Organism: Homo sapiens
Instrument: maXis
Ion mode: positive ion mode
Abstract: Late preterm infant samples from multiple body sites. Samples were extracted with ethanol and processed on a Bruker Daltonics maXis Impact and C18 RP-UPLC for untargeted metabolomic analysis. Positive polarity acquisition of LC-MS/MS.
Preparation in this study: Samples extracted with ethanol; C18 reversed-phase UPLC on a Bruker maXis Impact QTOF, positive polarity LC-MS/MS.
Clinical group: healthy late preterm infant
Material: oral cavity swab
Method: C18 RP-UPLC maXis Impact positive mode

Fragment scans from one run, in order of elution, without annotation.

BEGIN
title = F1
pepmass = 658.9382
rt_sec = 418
MZ,I(rel)
495.2711,180
451.2449,231
407.2170,264
291.2406,413
248.2155,126
247.2123,743
221.1451,165
188.1093,140
177.1172,500
166.0947,269
165.0957,219
147.0842,156
144.0807,290
133.0898,1000
124.0844,165
121.0679,289
102.0707,150
89.0630,588
END

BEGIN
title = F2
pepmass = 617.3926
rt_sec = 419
MZ,I(rel)
617.3887,1000
615.3832,30
614.8813,72
614.3796,109
558.0317,26
540.0215,76
478.0028,31
451.2398,22
407.2140,17
291.2394,36
247.2114,49
177.1161,36
165.0951,17
144.0811,21
133.0890,76
124.0840,16
121.0685,31
89.0626,42
END

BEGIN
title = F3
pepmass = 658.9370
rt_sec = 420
MZ,I(rel)
495.2692,166
451.2422,225
407.2148,172
365.1454,422
291.2386,403
248.2167,124
247.2119,623
221.1425,121
188.1079,174
177.1161,408
166.0957,316
165.0946,250
147.0845,159
144.0807,371
133.0889,1000
121.0679,320
89.0627,519
85.1043,157
END

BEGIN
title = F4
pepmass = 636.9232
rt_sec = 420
MZ,I(rel)
634.4430,119
633.4376,279
495.2702,169
451.2430,244
407.2169,203
337.1144,360
291.2397,336
247.2121,638
221.1425,168
177.1180,409
166.0953,259
165.0949,191
147.0851,217
144.0812,265
133.0889,1000
121.0669,377
102.0708,157
89.0626,531
END

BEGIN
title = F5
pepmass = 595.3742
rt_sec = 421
MZ,I(rel)
595.3723,1000
593.3654,37
592.8652,76
592.3619,111
495.2686,17
451.2435,19
407.2139,22
291.2364,24
247.2112,46
177.1161,29
166.0936,15
165.0952,15
147.0844,14
144.0798,18
133.0883,75
121.0672,33
102.0710,13
89.0619,48
END

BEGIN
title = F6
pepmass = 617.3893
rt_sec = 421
MZ,I(rel)
617.3857,1000
615.3785,29
614.8805,65
614.3775,108
558.0300,42
540.0187,126
477.9996,50
476.0046,28
451.2413,22
393.9813,24
319.2308,98
291.2375,30
247.2109,44
177.1158,27
166.0948,21
133.0886,79
121.0676,32
89.0625,52
END

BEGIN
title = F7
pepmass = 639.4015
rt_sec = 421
MZ,I(rel)
639.4001,1000
637.3943,36
636.8915,76
636.3904,88
451.2406,24
407.2148,23
291.2383,32
247.2114,49
177.1158,41
166.0943,22
165.0937,21
149.0990,15
144.0804,21
133.0886,67
124.0840,18
121.0685,35
102.0707,17
89.0624,62
END

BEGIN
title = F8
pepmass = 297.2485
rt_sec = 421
MZ,I(rel)
279.2370,96
251.2471,66
215.0278,58
170.1296,104
169.1254,1000
155.1460,217
137.1354,89
137.0988,53
135.1188,144
133.1029,60
121.1039,76
119.0891,66
109.1040,233
95.0877,364
93.0721,119
91.0569,79
81.0731,376
67.0580,94
END

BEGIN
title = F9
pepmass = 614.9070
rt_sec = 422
MZ,I(rel)
495.2681,91
451.2385,135
407.2128,98
320.2347,174
319.2312,1000
291.2360,181
247.2105,428
221.1424,87
188.1073,104
177.1148,280
166.0930,120
165.0930,146
149.0983,107
147.0830,108
144.0805,168
133.0880,370
121.0667,174
89.0627,349
END

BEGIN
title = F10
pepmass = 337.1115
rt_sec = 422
MZ,I(rel)
337.1115,1000
335.1917,56
229.0638,38
197.0171,56
105.0355,77
END

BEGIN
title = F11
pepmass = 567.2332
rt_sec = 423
MZ,I(rel)
567.2333,1000
565.3461,11
564.3757,10
451.2355,7
446.1973,31
445.1940,120
407.2134,10
348.1197,36
347.1176,200
247.2116,16
241.2204,13
233.0818,27
177.1136,9
144.0789,8
133.0874,23
121.0667,12
97.1055,6
89.0613,14
END

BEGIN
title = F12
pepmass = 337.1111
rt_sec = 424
MZ,I(rel)
337.1114,1000
335.1959,106
215.0258,93
197.0168,55
183.1391,62
179.0057,65
105.0347,56
END

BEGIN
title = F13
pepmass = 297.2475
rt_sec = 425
MZ,I(rel)
279.2353,96
251.2408,233
184.1447,90
183.1405,1000
169.1618,361
153.1293,625
135.1188,302
121.1029,215
109.1034,272
107.0878,253
97.0669,161
95.0873,500
93.0718,252
83.0878,212
83.0515,106
81.0726,371
79.0573,150
67.0574,96
END

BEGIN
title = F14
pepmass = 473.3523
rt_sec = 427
MZ,I(rel)
473.3546,1000
471.3027,12
428.3319,6
427.3253,17
381.3223,6
371.2145,9
133.0895,7
121.0644,6
89.0613,12
END

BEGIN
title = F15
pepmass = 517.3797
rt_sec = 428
MZ,I(rel)
517.3813,1000
515.3672,14
515.3275,29
451.2494,6
371.2172,9
319.1427,8
277.1014,9
233.0773,9
221.1505,9
218.1034,7
177.1154,19
166.0945,7
133.0884,26
121.0669,16
105.0366,8
89.0610,22
87.0473,10
85.1048,8
END

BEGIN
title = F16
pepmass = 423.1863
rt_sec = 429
MZ,I(rel)
423.1866,1000
421.2905,56
420.2891,264
371.2172,86
354.2091,26
353.2077,32
339.2253,16
302.1494,69
301.1486,267
180.9930,29
163.0809,23
163.0550,16
162.9850,19
147.1198,16
105.0347,29
89.0611,18
END

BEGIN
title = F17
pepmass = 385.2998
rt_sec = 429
MZ,I(rel)
385.3003,1000
383.2449,16
362.2393,12
350.3831,11
340.2275,14
339.2158,16
277.0995,18
251.0854,27
END

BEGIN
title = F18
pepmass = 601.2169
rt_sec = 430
MZ,I(rel)
601.2173,1000
599.3726,11
480.1818,7
479.1760,35
421.1310,6
383.1092,7
382.1049,58
381.1015,247
365.1425,19
261.2263,7
261.1141,16
234.0867,21
233.0824,220
177.1143,7
163.0788,12
133.0875,23
105.0353,13
89.0620,11
END

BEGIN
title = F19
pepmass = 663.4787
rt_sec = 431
MZ,I(rel)
663.4796,1000
661.9110,13
661.4642,105
661.4164,34
366.1465,23
365.1415,89
261.2222,6
177.1137,6
133.0876,12
89.0621,6
END

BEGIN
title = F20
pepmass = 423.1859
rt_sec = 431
MZ,I(rel)
423.1865,1000
421.2897,104
420.2867,311
372.2232,29
371.2194,138
353.2050,79
339.2251,21
335.1946,20
302.1507,56
301.1462,319
180.9919,88
163.0549,17
162.9829,29
105.0348,43
97.1035,17
END

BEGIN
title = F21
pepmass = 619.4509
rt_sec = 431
MZ,I(rel)
619.4521,1000
617.4377,95
559.0253,10
558.0272,79
541.0175,17
540.0164,252
477.9985,85
476.0042,54
457.9951,12
455.9957,40
415.9783,23
413.9834,30
393.9787,37
351.9673,19
331.9598,21
320.2320,10
319.2319,9
289.9475,12
END

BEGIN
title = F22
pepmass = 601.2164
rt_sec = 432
MZ,I(rel)
601.2163,1000
599.3758,10
480.1806,31
479.1764,121
421.1370,8
383.1081,9
382.1029,45
381.1013,225
365.1401,11
261.1141,9
234.0857,21
233.0818,193
177.1152,7
163.0786,14
149.0620,9
133.0882,21
105.0368,7
89.0617,13
END

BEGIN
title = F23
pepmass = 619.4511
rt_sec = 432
MZ,I(rel)
619.4515,1000
617.8850,7
617.4355,61
558.0274,58
541.0184,15
540.0151,150
477.9977,59
476.0029,31
457.9904,8
455.9955,25
415.9807,20
413.9830,20
393.9777,27
353.9632,7
351.9667,11
331.9586,14
290.9324,6
133.0872,6
END

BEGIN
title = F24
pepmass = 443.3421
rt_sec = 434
MZ,I(rel)
443.3426,1000
441.3268,111
END

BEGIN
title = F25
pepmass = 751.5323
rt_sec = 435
MZ,I(rel)
751.5329,1000
749.5114,7
133.0872,7
END

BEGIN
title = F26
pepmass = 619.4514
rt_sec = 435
MZ,I(rel)
619.4512,1000
617.4380,12
558.0286,22
541.0180,5
540.0159,67
477.9978,24
476.0021,12
455.9958,9
415.9805,8
413.9856,7
393.9765,10
331.9590,6
END

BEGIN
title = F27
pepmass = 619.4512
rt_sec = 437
MZ,I(rel)
619.4514,1000
617.4345,8
558.0278,20
540.0164,58
477.9979,20
476.0003,10
455.9961,9
415.9779,7
413.9829,8
393.9773,11
331.9589,5
END

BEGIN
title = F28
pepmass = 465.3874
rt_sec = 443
MZ,I(rel)
463.3128,81
377.2200,51
333.1941,89
296.1957,68
283.1818,146
274.1850,61
252.1707,47
251.0845,48
195.1238,83
177.1151,394
134.0923,70
133.0882,1000
113.1344,56
99.1209,57
97.1026,70
89.0620,914
85.1037,293
71.0882,218
END

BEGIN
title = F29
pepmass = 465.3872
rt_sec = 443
MZ,I(rel)
465.3858,36
463.3126,82
421.3613,32
389.2631,39
296.1964,66
283.1794,135
274.1864,48
239.1516,45
207.0587,45
195.1277,73
178.1178,52
177.1151,294
134.0909,68
133.0882,750
113.1343,48
89.0617,1000
85.1033,229
71.0898,92
END

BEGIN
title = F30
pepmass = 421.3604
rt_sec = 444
MZ,I(rel)
387.2230,63
373.2341,78
355.2221,61
239.1534,236
215.0265,65
195.1239,74
180.9898,124
177.1147,338
162.9815,73
151.0995,143
134.9896,56
134.0904,116
133.0879,875
127.1495,74
105.0343,61
89.0623,1000
85.1029,274
71.0873,213
END

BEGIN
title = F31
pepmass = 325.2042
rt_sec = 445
MZ,I(rel)
325.2041,1000
269.1419,101
221.0414,18
215.0249,37
205.0169,16
197.0120,21
END

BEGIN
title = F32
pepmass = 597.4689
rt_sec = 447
MZ,I(rel)
415.2627,49
384.7510,56
384.2545,132
371.2405,39
318.2121,41
221.1422,39
183.2137,138
177.1148,392
134.0914,55
133.0875,1000
127.1501,44
117.0937,57
113.1342,54
99.1194,67
89.0619,731
87.0449,56
85.1036,172
71.0885,94
END

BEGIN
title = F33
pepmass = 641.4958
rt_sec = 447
MZ,I(rel)
428.7822,32
428.2812,67
338.1132,148
337.1105,634
327.2066,32
326.2081,161
325.2041,1000
227.2408,43
221.1416,56
183.2128,97
177.1146,261
134.0912,50
133.0879,724
131.0726,34
113.1356,33
89.0618,386
85.1032,93
71.0893,65
END

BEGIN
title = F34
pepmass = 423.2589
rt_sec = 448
MZ,I(rel)
237.0558,43
199.0031,156
181.9955,40
180.9924,1000
162.9817,353
152.9972,450
134.9863,118
END

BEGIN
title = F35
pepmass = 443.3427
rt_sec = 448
MZ,I(rel)
443.3429,1000
390.1798,7
389.1772,76
371.1648,13
345.1863,6
343.1709,13
333.1129,35
315.1021,50
287.1055,11
277.0498,9
259.0384,41
180.9921,9
179.0708,44
177.0309,10
END

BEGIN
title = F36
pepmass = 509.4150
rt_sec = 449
MZ,I(rel)
441.1649,88
397.1725,44
367.0936,58
327.2077,72
297.1987,48
296.7001,352
296.1982,872
274.1796,51
239.1526,57
183.2127,52
177.1151,293
134.0903,53
133.0882,1000
113.1337,63
99.1183,44
89.0619,757
85.1039,191
71.0881,58
END

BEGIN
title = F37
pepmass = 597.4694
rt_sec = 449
MZ,I(rel)
595.2589,105
385.2572,60
384.7540,132
384.2534,334
358.1383,77
302.0738,62
221.1425,95
183.2138,169
177.1148,372
134.0906,82
133.0875,1000
127.1501,68
117.0928,119
90.0663,68
89.0621,824
87.0461,73
85.1034,140
71.0871,85
END

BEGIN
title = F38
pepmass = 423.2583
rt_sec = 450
MZ,I(rel)
237.0558,44
199.0030,154
181.9960,43
180.9923,1000
162.9816,356
152.9970,480
134.9862,116
END

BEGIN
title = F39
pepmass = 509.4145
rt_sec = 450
MZ,I(rel)
441.1662,91
385.1013,63
367.0894,62
327.2028,75
296.6996,163
296.1974,454
283.1801,91
274.1855,99
205.0915,59
183.2123,129
177.1148,363
134.0911,76
133.0877,1000
127.1502,58
113.1356,81
89.0624,885
85.1038,177
71.0898,106
END

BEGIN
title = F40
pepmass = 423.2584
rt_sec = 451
MZ,I(rel)
237.0555,38
199.0025,160
181.9955,38
180.9921,1000
162.9812,392
152.9969,518
134.9859,116
133.0879,32
89.0621,41
END

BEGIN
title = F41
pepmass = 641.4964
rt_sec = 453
MZ,I(rel)
337.1105,250
327.2057,40
326.2077,55
325.2039,310
265.1674,53
221.1400,69
183.2148,132
178.1171,48
177.1143,443
138.0936,41
134.0919,80
133.0875,1000
127.1516,45
117.0923,75
89.0616,559
87.0459,52
85.1031,115
71.0890,70
END

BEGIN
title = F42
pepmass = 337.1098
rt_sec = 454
MZ,I(rel)
337.1093,1000
321.1276,87
318.2086,99
277.1005,87
251.0842,156
249.1244,111
233.0715,117
227.1077,68
215.0281,95
207.0550,86
181.0436,51
163.0294,59
161.0642,111
148.0571,51
105.0361,73
END

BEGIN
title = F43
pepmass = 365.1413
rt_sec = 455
MZ,I(rel)
365.1416,1000
363.2482,51
362.7400,114
362.2417,72
251.0805,68
243.1035,88
215.0222,68
207.0576,93
177.0158,74
159.0002,116
98.9765,75
END

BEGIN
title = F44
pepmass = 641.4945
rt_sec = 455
MZ,I(rel)
592.3983,116
575.4239,78
459.2884,67
340.2273,75
338.1151,109
337.1119,427
334.1061,67
326.2089,100
325.2038,537
221.1407,82
183.2124,116
177.1144,312
149.0625,106
133.0882,1000
117.0921,92
99.1186,70
89.0615,551
85.1029,88
END

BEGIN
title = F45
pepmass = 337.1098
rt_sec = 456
MZ,I(rel)
337.1089,1000
207.0579,45
197.0161,57
END

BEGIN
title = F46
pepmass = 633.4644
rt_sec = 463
MZ,I(rel)
633.4640,1000
631.4362,24
631.2521,46
630.2501,121
509.2101,5
508.2056,18
507.2045,5
410.1323,24
409.1344,21
337.1124,19
262.1165,20
261.1109,25
237.1680,5
133.0912,7
END

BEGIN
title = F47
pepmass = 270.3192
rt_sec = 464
MZ,I(rel)
270.3192,1000
145.0184,37
85.1042,106
71.0886,79
END

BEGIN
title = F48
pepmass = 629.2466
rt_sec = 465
MZ,I(rel)
629.2468,1000
627.4078,14
611.4774,17
508.2055,28
507.2062,129
415.2637,17
410.1375,74
409.1328,267
338.1174,17
337.1152,25
317.1765,16
262.1155,45
261.1133,287
189.0183,15
177.1153,34
163.0771,15
133.0887,52
89.0622,40
END

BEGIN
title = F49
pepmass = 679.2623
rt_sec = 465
MZ,I(rel)
677.4924,998
367.1480,36
366.1435,186
365.1412,1000
338.1134,93
337.1095,495
END

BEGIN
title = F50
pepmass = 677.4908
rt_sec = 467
MZ,I(rel)
677.4921,1000
631.3960,19
366.1449,112
365.1414,656
338.1109,41
337.1093,296
END

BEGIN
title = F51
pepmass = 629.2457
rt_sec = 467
MZ,I(rel)
629.2472,1000
627.4153,46
611.4889,29
508.2127,22
507.2072,117
410.1342,73
409.1326,280
337.1107,43
334.0992,61
287.0918,39
262.1178,37
261.1132,339
197.2293,46
177.1152,52
163.0757,25
149.0624,35
133.0871,148
89.0619,85
END

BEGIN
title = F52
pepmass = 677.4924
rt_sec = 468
MZ,I(rel)
677.4921,1000
631.4008,15
366.1445,127
365.1409,705
338.1140,57
337.1092,338
243.1006,15
END

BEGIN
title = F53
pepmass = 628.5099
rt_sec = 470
MZ,I(rel)
628.5042,368
626.4402,128
625.0441,217
611.4857,184
415.2581,146
409.1259,140
337.1089,347
334.1013,201
285.2757,128
261.1100,227
241.2559,138
221.1430,156
177.1134,701
157.1024,135
149.0595,250
133.0865,1000
89.0613,689
85.1051,194
END

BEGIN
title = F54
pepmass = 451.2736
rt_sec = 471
MZ,I(rel)
451.2731,1000
449.3221,33
449.2742,45
435.3310,72
425.3499,29
396.2209,25
395.2131,74
383.3398,26
247.1698,36
233.1526,68
229.1605,81
215.1479,30
215.0266,42
205.1612,135
163.1148,51
149.0592,30
133.0857,35
89.0619,61
END

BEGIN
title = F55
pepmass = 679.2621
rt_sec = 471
MZ,I(rel)
677.4911,350
367.1456,28
366.1445,208
365.1411,1000
338.1118,97
337.1080,460
END

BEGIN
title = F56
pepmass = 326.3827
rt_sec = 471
MZ,I(rel)
326.3824,1000
215.0268,23
187.2269,49
186.2248,187
184.2068,20
END

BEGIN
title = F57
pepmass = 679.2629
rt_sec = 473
MZ,I(rel)
677.4910,405
367.1487,22
366.1454,227
365.1413,1000
338.1139,109
337.1086,479
END

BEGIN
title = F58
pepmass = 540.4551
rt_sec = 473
MZ,I(rel)
523.4312,290
447.3061,343
327.2105,343
285.2860,208
255.1643,253
177.1145,340
175.1353,216
133.0855,1000
117.0923,237
89.0622,731
END

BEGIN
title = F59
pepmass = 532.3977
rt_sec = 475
MZ,I(rel)
532.3995,1000
530.3752,294
529.3751,540
493.3403,240
233.1201,214
117.0922,177
87.0466,388
END

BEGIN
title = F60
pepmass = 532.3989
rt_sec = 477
MZ,I(rel)
532.3986,1000
530.3847,280
529.3824,676
99.0847,154
87.0449,209
END

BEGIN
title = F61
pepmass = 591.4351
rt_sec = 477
MZ,I(rel)
591.4407,41
589.4377,567
429.3776,54
413.3739,42
412.3722,294
411.3676,1000
393.3571,28
END

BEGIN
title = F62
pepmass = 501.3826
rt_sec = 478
MZ,I(rel)
501.3841,1000
499.3790,35
411.3689,24
END

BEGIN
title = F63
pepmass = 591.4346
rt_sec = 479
MZ,I(rel)
589.4384,183
429.3815,34
413.3737,38
412.3708,325
411.3681,1000
393.3564,25
END

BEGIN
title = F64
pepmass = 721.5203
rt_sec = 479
MZ,I(rel)
721.5186,1000
719.4711,34
718.5156,13
718.4409,10
456.7203,16
411.3674,15
407.0616,14
365.1446,10
338.1153,13
337.1083,22
307.2661,11
133.0856,14
89.0631,11
END

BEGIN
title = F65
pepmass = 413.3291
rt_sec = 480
MZ,I(rel)
413.3276,1000
411.3724,119
378.4096,80
331.2210,38
322.3529,48
159.1138,32
149.0601,39
145.1003,31
135.1172,34
END

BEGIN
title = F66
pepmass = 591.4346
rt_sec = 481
MZ,I(rel)
589.4371,146
429.3788,37
413.3764,51
412.3721,327
411.3683,1000
END

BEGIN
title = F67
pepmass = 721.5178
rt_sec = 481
MZ,I(rel)
721.5189,1000
719.4540,50
718.4493,16
END

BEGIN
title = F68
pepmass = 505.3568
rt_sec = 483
MZ,I(rel)
505.3588,1000
503.3857,54
503.3497,42
502.3857,175
149.0597,17
105.0359,22
END

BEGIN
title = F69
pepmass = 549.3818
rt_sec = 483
MZ,I(rel)
549.3853,1000
547.4202,134
547.3702,108
547.2767,21
546.4960,23
546.4143,428
545.4093,33
421.2148,16
338.1142,56
337.1092,198
233.0811,23
201.1140,17
END

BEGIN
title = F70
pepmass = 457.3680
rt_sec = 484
MZ,I(rel)
455.3580,1000
440.3676,45
439.3628,140
438.3488,36
437.3493,160
422.3534,164
421.3528,477
403.3387,66
313.2588,36
215.1452,65
193.1598,45
189.1659,38
187.1485,50
175.1505,59
161.1334,51
135.1187,58
123.1187,50
121.1033,76
END

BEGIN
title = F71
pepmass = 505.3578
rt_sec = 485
MZ,I(rel)
505.3568,1000
503.3878,230
503.3410,79
502.3856,666
END

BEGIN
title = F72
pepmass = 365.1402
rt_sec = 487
MZ,I(rel)
365.1397,1000
243.0958,57
163.0810,43
END

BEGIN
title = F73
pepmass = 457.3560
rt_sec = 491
MZ,I(rel)
457.3554,1000
455.3522,94
437.3495,78
423.3259,46
390.3384,38
341.2840,38
149.0604,117
END

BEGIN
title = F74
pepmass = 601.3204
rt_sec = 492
MZ,I(rel)
601.3196,1000
599.4196,15
546.2593,45
545.2551,159
528.2469,37
527.2448,136
501.2647,42
500.2557,27
499.2497,87
472.1829,20
471.1825,79
443.1862,28
316.1017,40
315.1000,332
259.0361,118
180.0722,15
179.0694,111
177.0300,32
END
